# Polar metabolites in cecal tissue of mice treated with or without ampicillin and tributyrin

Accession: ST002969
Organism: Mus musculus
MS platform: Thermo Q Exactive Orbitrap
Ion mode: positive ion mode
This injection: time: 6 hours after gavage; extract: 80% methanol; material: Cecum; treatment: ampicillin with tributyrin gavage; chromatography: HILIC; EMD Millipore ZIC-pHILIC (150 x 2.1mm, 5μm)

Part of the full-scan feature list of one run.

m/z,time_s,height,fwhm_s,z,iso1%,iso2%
640.202,885,9.8e4,11,1,23,-
510.086,885,8.6e4,13,2,45,-
541.147,885,6.4e4,17,-,-,-
130.097,886,2.9e5,17,-,-,-
214.059,886,2.0e5,19,-,-,-
194.058,886,1.3e5,15,-,-,-
342.139,886,1.2e5,47,-,-,-
417.160,886,1.2e5,13,-,-,-
96.044,886,1.0e5,51,-,-,-
387.190,886,7.6e4,15,-,-,-
351.661,886,6.7e4,13,-,-,-
213.094,886,5.9e4,19,-,-,-
455.116,887,6.6e5,19,1,17,8
473.120,887,3.7e5,13,1,16,4
695.133,887,2.6e5,13,1,28,-
720.232,887,1.1e5,15,1,26,-
592.256,887,9.0e4,13,1,26,-
452.044,887,8.8e4,15,1,15,-
115.086,888,2.8e5,9,-,-,-
401.139,888,1.4e5,19,-,-,-
58.065,888,1.1e5,6,-,-,-
269.114,888,1.1e5,23,2,47,-
127.086,888,9.0e4,53,-,-,-
200.103,888,7.8e4,15,-,-,-
141.066,888,6.1e4,17,-,-,-
460.183,889,8.3e4,15,-,-,-
537.222,889,8.2e4,17,1,27,-
252.108,890,6.1e5,22,1,10,-
114.091,890,4.6e5,146,-,-,-
434.187,890,2.2e5,15,-,-,-
298.097,890,1.8e5,26,-,-,-
198.085,890,1.7e5,20,-,-,-
250.092,890,1.3e5,22,-,-,-
255.107,890,1.2e5,17,-,-,-
160.073,890,1.1e5,15,-,-,-
155.107,890,1.0e5,53,-,-,-
207.159,890,8.2e4,34,-,-,-
142.086,890,6.8e4,38,-,-,-
370.052,890,6.2e4,15,-,-,-
443.134,890,2.0e5,21,-,-,-
268.103,892,4.8e5,30,1,9,-
251.070,892,4.0e5,13,-,-,-
112.050,892,1.5e5,57,-,-,-
192.050,892,1.3e5,15,-,-,-
325.113,892,1.1e5,30,-,-,-
343.123,892,9.0e4,21,-,-,-
156.102,892,8.6e4,59,-,-,-
205.118,892,8.2e4,13,-,-,-
145.049,892,8.1e4,21,-,-,-
420.162,892,7.7e4,24,-,-,-
195.123,892,7.4e4,44,-,-,-
144.102,892,6.6e4,13,-,-,-
523.147,892,1.4e5,11,1,18,-
286.113,894,1.3e5,13,-,-,-
177.039,894,1.1e5,15,-,-,-
144.065,894,1.0e5,34,-,-,-
89.071,894,1.0e5,59,-,-,-
318.177,894,5.9e4,13,-,-,-
655.154,894,1.7e5,11,1,23,-
450.178,894,1.2e5,13,1,20,-
724.244,894,9.6e4,11,1,29,10
677.138,894,5.9e4,11,1,23,-
84.055,896,1.1e5,59,-,-,-
175.083,896,7.6e4,15,-,-,-
298.039,896,6.2e4,10,-,-,-
503.187,896,1.3e5,13,-,-,-
205.082,898,6.4e5,15,1,8,-
134.081,898,4.6e5,87,-,-,-
219.097,898,3.5e5,13,-,-,-
206.048,898,2.6e5,13,-,-,-
204.087,898,1.5e5,26,-,-,-
115.123,898,8.4e4,55,-,-,-
174.112,898,7.5e4,47,-,-,-
245.059,898,6.4e4,10,-,-,-
191.111,898,6.4e4,42,-,-,-
76.021,900,3.3e5,15,-,-,-
292.156,900,2.8e5,19,-,-,-
233.059,900,2.3e5,17,-,-,-
276.119,900,1.8e5,13,-,-,-
162.021,900,1.4e5,13,-,-,-
425.044,900,1.3e5,17,-,-,-
291.160,900,7.7e4,15,-,-,-
58.558,900,7.0e4,8,-,-,-
210.055,900,6.8e4,8,-,-,-
60.056,900,6.7e4,45,-,-,-
637.159,900,2.7e5,15,1,23,7
653.129,900,9.2e4,15,1,28,17
448.122,900,5.8e4,19,1,16,-
104.107,902,6.4e5,55,-,-,-
267.163,902,2.8e5,28,-,-,-
124.999,902,1.4e5,8,-,-,-
76.020,902,1.2e5,13,-,-,-
278.211,902,8.6e4,11,-,-,-
100.021,902,7.3e4,13,-,-,-
72.978,903,3.5e5,8,-,-,-
106.086,903,2.3e5,96,-,-,-
92.070,903,6.3e4,25,-,-,-
812.260,904,1.8e5,21,1,34,12
798.240,904,7.0e4,11,1,33,16
59.073,905,4.1e5,11,-,-,-
60.081,905,2.6e5,13,-,-,-
98.984,905,2.5e5,8,-,-,-
183.992,905,1.4e5,21,-,-,-
370.134,905,9.3e4,21,-,-,-
100.039,905,8.9e4,57,-,-,-
126.055,905,8.7e4,23,-,-,-
71.072,905,6.7e4,10,-,-,-
531.137,906,1.8e5,19,1,17,-
561.197,906,1.5e5,15,1,29,-
482.198,906,6.1e4,15,1,19,16
206.055,907,6.2e5,32,-,-,-
56.050,907,1.7e5,17,-,-,-
513.140,908,4.7e5,17,1,17,3
595.159,908,3.3e5,17,1,21,9
529.114,908,1.3e5,15,1,20,12
617.141,908,9.0e4,17,1,22,13
778.225,908,7.6e4,11,1,29,14
185.071,909,7.5e5,23,-,-,-
446.152,910,5.9e4,23,1,22,-
220.081,911,1.7e5,23,-,-,-
471.141,911,2.4e5,13,1,17,7
589.311,911,1.8e5,13,1,29,7
509.097,911,9.3e4,13,1,15,10
474.173,911,6.9e4,15,1,24,-
59.073,913,5.9e5,11,-,-,-
86.096,913,5.8e5,21,-,-,-
124.999,913,4.1e5,21,-,-,-
395.161,913,2.9e5,17,-,-,-
191.164,913,1.8e5,8,-,-,-
98.060,913,6.5e4,42,-,-,-
493.124,913,2.5e5,15,1,15,4
60.081,915,3.1e5,13,-,-,-
58.064,915,2.6e5,23,-,-,-
187.081,915,1.4e5,11,-,-,-
71.073,915,9.6e4,13,-,-,-
571.235,915,6.6e4,19,1,28,-
56.050,917,3.8e5,11,-,-,-
150.067,917,2.1e5,17,-,-,-
246.061,917,1.7e5,13,-,-,-
175.071,917,1.5e5,11,-,-,-
310.057,917,1.0e5,10,-,-,-
156.042,917,9.7e4,13,-,-,-
490.177,917,4.9e5,19,1,19,-
548.172,917,1.2e5,17,1,19,5
490.226,917,7.3e4,17,1,21,-
365.105,919,3.7e5,19,-,-,-
360.150,919,2.9e5,38,-,-,-
249.108,919,2.2e5,15,-,-,-
124.087,919,1.7e5,76,-,-,-
189.087,919,1.6e5,13,-,-,-
148.118,919,1.6e5,17,-,-,-
100.075,921,5.6e5,144,-,-,-
131.034,921,5.1e5,17,-,-,-
222.029,921,4.8e5,28,-,-,-
85.028,921,2.9e5,13,-,-,-
381.079,921,2.9e5,22,-,-,-
172.060,921,2.4e5,17,-,-,-
286.053,921,2.0e5,9,-,-,-
298.097,921,1.1e5,20,-,-,-
302.027,921,8.2e4,8,-,-,-
262.151,923,3.1e5,17,-,-,-
275.171,923,2.5e5,19,-,-,-
110.071,923,2.5e5,41,-,-,-
233.149,923,2.1e5,13,-,-,-
131.047,923,1.4e5,13,-,-,-
359.148,923,1.0e5,9,-,-,-
129.138,923,9.0e4,45,-,-,-
80.049,924,1.2e5,28,-,-,-
247.165,924,9.5e4,38,-,-,-
265.112,924,6.1e4,9,-,-,-
59.060,926,5.9e5,45,-,-,-
205.082,926,1.5e5,17,-,-,-
256.093,926,1.4e5,11,-,-,-
289.162,926,1.3e5,19,-,-,-
261.108,926,1.1e5,9,-,-,-
710.224,927,3.0e5,15,1,24,7
72.979,928,4.6e5,11,-,-,-
115.086,928,3.8e5,26,-,-,-
56.050,928,2.4e5,16,-,-,-
145.119,928,2.2e5,9,-,-,-
345.105,928,1.3e5,13,-,-,-
266.123,928,9.8e4,36,-,-,-
191.111,928,7.5e4,141,-,-,-
262.103,928,7.1e4,7,-,-,-
238.092,928,6.8e4,13,-,-,-
142.086,928,6.7e4,55,-,-,-
715.207,928,1.0e5,16,1,27,-
674.198,928,9.7e4,11,1,42,22
731.181,928,7.0e4,15,-,-,-
274.103,930,3.6e5,15,-,-,-
180.086,930,2.3e5,20,-,-,-
98.060,930,2.2e5,9,-,-,-
85.028,930,2.1e5,18,-,-,-
172.116,930,1.7e5,164,-,-,-
150.112,930,1.5e5,221,-,-,-
234.145,930,1.2e5,11,-,-,-
64.016,930,8.9e4,43,-,-,-
74.023,930,7.9e4,9,-,-,-
198.097,930,7.6e4,7,-,-,-
87.055,930,7.0e4,137,-,-,-
121.105,930,6.7e4,36,-,-,-
812.259,930,1.4e5,20,-,-,-
688.242,930,7.2e4,16,1,28,-
103.086,932,1.0e5,181,-,-,-
307.133,932,6.8e4,9,-,-,-
116.107,932,6.6e4,201,-,-,-
149.117,932,5.8e4,17,-,-,-
470.144,932,5.8e5,16,-,-,-
738.245,932,3.0e5,22,-,-,-
504.192,932,1.1e5,24,-,-,-
576.258,932,8.7e4,15,1,32,-
710.252,932,8.2e4,13,1,39,-
116.070,934,6.6e5,43,-,-,-
292.103,934,1.7e5,15,-,-,-
202.071,934,1.4e5,13,-,-,-
253.122,934,1.2e5,129,-,-,-
261.155,934,1.1e5,18,-,-,-
195.088,934,7.8e4,130,-,-,-
666.244,934,4.4e5,13,1,30,9
471.182,934,1.8e5,22,1,23,35
626.176,934,9.4e4,15,-,-,-
487.165,934,9.4e4,18,1,19,-
768.257,934,7.4e4,15,1,40,-
550.234,934,6.0e4,17,1,32,-
144.065,935,6.8e5,15,1,9,-
428.176,935,3.1e5,16,1,22,-
325.113,935,2.9e5,16,-,-,-
306.129,935,2.7e5,30,-,-,-
98.060,935,2.3e5,9,-,-,-
342.139,935,2.1e5,18,-,-,-
204.087,935,2.0e5,18,-,-,-
145.119,935,1.9e5,7,-,-,-
127.039,935,1.4e5,16,-,-,-
163.060,935,1.4e5,15,-,-,-
343.123,935,1.4e5,16,-,-,-
145.049,935,1.3e5,16,-,-,-
170.117,935,1.3e5,204,-,-,-
97.028,935,1.2e5,16,-,-,-
166.086,935,1.0e5,206,-,-,-
70.065,935,9.6e4,18,-,-,-
218.125,935,9.6e4,15,-,-,-
235.092,935,8.4e4,13,-,-,-
309.165,935,8.1e4,17,-,-,-
133.061,935,7.2e4,43,-,-,-
215.094,935,6.1e4,99,-,-,-
505.176,936,3.7e5,16,1,21,6
548.199,936,1.7e5,18,-,-,-
476.161,936,1.3e5,13,1,19,-
739.248,936,9.1e4,20,1,45,-
754.219,936,7.7e4,24,-,-,-
773.212,936,7.3e4,20,1,55,21
510.175,936,7.1e4,15,-,-,-
139.055,937,5.4e5,15,-,-,-
384.115,937,5.3e5,15,-,-,-
130.159,937,3.9e5,56,-,-,-
112.050,937,2.8e5,24,-,-,-
187.019,937,1.6e5,15,-,-,-
285.119,937,1.6e5,24,-,-,-
60.081,937,1.5e5,236,-,-,-
95.060,937,1.0e5,204,-,-,-
350.228,937,9.5e4,36,-,-,-
92.046,937,8.5e4,15,-,-,-
335.064,937,8.3e4,16,-,-,-
292.114,937,7.8e4,17,-,-,-
608.239,938,1.6e5,18,1,29,-
480.182,938,1.2e5,28,-,-,-
776.204,938,1.1e5,15,1,37,20
660.182,938,1.1e5,15,1,39,21
643.224,938,8.8e4,11,1,20,-
116.034,939,7.6e5,17,-,-,-
74.024,939,4.4e5,15,-,-,-
157.061,939,1.7e5,15,-,-,-
349.117,939,6.4e4,24,-,-,-
233.077,939,5.9e4,21,-,-,-
158.081,939,5.8e4,168,-,-,-
70.029,939,5.7e4,15,-,-,-
519.193,939,1.6e5,15,1,21,-
456.200,939,8.6e4,15,-,-,-
515.111,939,7.2e4,13,1,27,-
594.169,939,6.7e4,19,1,27,-
245.061,941,2.2e5,15,2,20,-
271.104,941,1.9e5,24,-,-,-
275.052,941,1.2e5,15,-,-,-
261.144,941,6.9e4,24,-,-,-
175.071,941,5.8e4,20,-,-,-
541.174,941,4.7e5,19,1,21,-
557.148,941,2.9e5,19,1,21,-
511.096,941,1.6e5,15,1,15,-
232.140,943,4.0e5,21,-,-,-
148.080,943,8.2e4,30,-,-,-
198.037,943,7.9e4,11,-,-,-
378.071,943,5.8e4,17,-,-,-
178.009,943,5.7e4,13,-,-,-
92.070,943,5.7e4,143,-,-,-
176.055,945,5.9e5,17,1,8,-
158.045,945,1.6e5,17,-,-,-
260.155,945,6.2e4,23,-,-,-
448.204,945,6.2e4,19,1,18,-
306.058,947,1.4e5,12,-,-,-
247.092,947,9.3e4,19,-,-,-
289.151,947,9.2e4,17,-,-,-
101.071,947,8.3e4,161,-,-,-
247.129,947,7.8e4,13,-,-,-
328.125,947,7.5e4,15,-,-,-
264.076,947,6.4e4,34,-,-,-
454.149,947,2.8e5,15,1,17,3
705.185,947,2.5e5,23,1,28,14
536.219,947,1.5e5,21,1,24,7
439.156,947,7.1e4,21,1,20,-
282.099,948,2.3e5,68,-,-,-
275.135,948,2.1e5,19,-,-,-
139.098,948,2.0e5,171,-,-,-
265.072,948,1.6e5,70,-,-,-
204.134,948,9.3e4,21,-,-,-
252.108,948,8.8e4,72,-,-,-
280.103,948,7.9e4,15,-,-,-
314.075,948,7.7e4,15,-,-,-
338.341,948,7.6e4,141,-,-,-
318.129,948,7.4e4,45,-,-,-
143.081,948,6.4e4,199,-,-,-
113.034,948,6.0e4,40,-,-,-
187.108,948,5.8e4,12,-,-,-
457.166,949,3.9e5,17,1,18,-
684.256,949,2.3e5,21,1,28,9
98.984,950,6.0e5,14,-,-,-
332.156,950,5.0e5,15,1,13,-
195.003,950,3.8e5,14,-,-,-
84.044,950,3.1e5,29,-,-,-
272.088,950,1.7e5,19,-,-,-
140.011,950,1.4e5,16,-,-,-
220.081,950,1.2e5,38,-,-,-
219.097,950,1.2e5,36,-,-,-
249.054,950,1.1e5,16,-,-,-
210.977,950,9.6e4,14,-,-,-
345.035,950,8.9e4,10,-,-,-
190.047,950,8.8e4,14,-,-,-
249.108,950,8.3e4,15,-,-,-
199.017,950,7.5e4,14,-,-,-
250.998,950,6.7e4,10,-,-,-
232.959,950,6.0e4,14,-,-,-
268.152,950,5.7e4,12,-,-,-
298.102,950,5.6e4,10,-,-,-
305.145,952,2.1e5,16,-,-,-
114.055,952,7.1e4,51,-,-,-
188.055,952,6.5e4,14,-,-,-
172.097,952,5.8e4,30,-,-,-
582.062,953,1.5e5,14,1,17,-
446.133,953,6.0e4,27,1,18,-
106.086,954,2.6e5,16,-,-,-
302.063,954,6.4e4,17,-,-,-
598.035,955,6.6e4,14,1,17,-
100.076,956,5.0e5,25,-,-,-
114.091,956,4.6e5,16,-,-,-
104.107,956,3.7e5,8,-,-,-
315.080,956,2.9e5,14,1,12,-
241.155,956,1.2e5,183,-,-,-
278.211,956,6.3e4,40,-,-,-
333.140,956,5.8e4,14,-,-,-
139.050,956,5.7e4,38,-,-,-
185.128,958,3.3e5,21,-,-,-
369.249,958,2.4e5,21,1,20,-
325.043,958,2.0e5,12,-,-,-
89.071,958,9.9e4,187,-,-,-
150.058,958,6.6e4,82,-,-,-
331.054,958,6.1e4,12,-,-,-
450.019,959,1.6e5,12,1,10,-
465.993,959,7.8e4,12,1,11,-
381.100,960,5.5e5,15,1,15,-
176.067,960,2.1e5,14,-,-,-
293.098,960,2.0e5,17,-,-,-
260.053,960,1.4e5,14,-,-,-
204.147,960,7.2e4,19,-,-,-
397.074,962,3.7e5,15,1,13,-
262.103,962,3.6e5,17,1,11,-
214.647,962,1.0e5,21,-,-,-
70.065,962,8.2e4,31,-,-,-
639.124,962,8.1e4,17,1,20,-
661.055,962,7.7e4,12,1,16,-
277.139,964,1.6e5,19,-,-,-
353.134,964,6.2e4,17,-,-,-
462.182,964,1.4e5,15,1,18,7
549.178,964,6.6e4,11,1,19,-
376.145,966,2.2e5,17,1,13,-
296.064,966,2.2e5,15,-,-,-
359.118,966,2.1e5,15,1,16,-
179.055,966,1.8e5,17,-,-,-
219.134,966,1.4e5,36,-,-,-
197.066,966,9.2e4,15,-,-,-
199.132,966,8.2e4,23,-,-,-
133.049,966,6.0e4,17,-,-,-
639.072,966,6.9e5,13,1,18,5
519.127,966,2.4e5,17,-,-,-
850.108,966,1.8e5,11,1,25,7
570.155,966,1.5e5,13,1,17,5
592.137,966,8.6e4,15,1,20,-
456.165,966,7.3e4,15,-,-,-
234.025,968,2.9e5,19,-,-,-
72.978,968,2.3e5,11,-,-,-
216.014,968,2.2e5,17,-,-,-
195.123,968,7.0e4,159,-,-,-
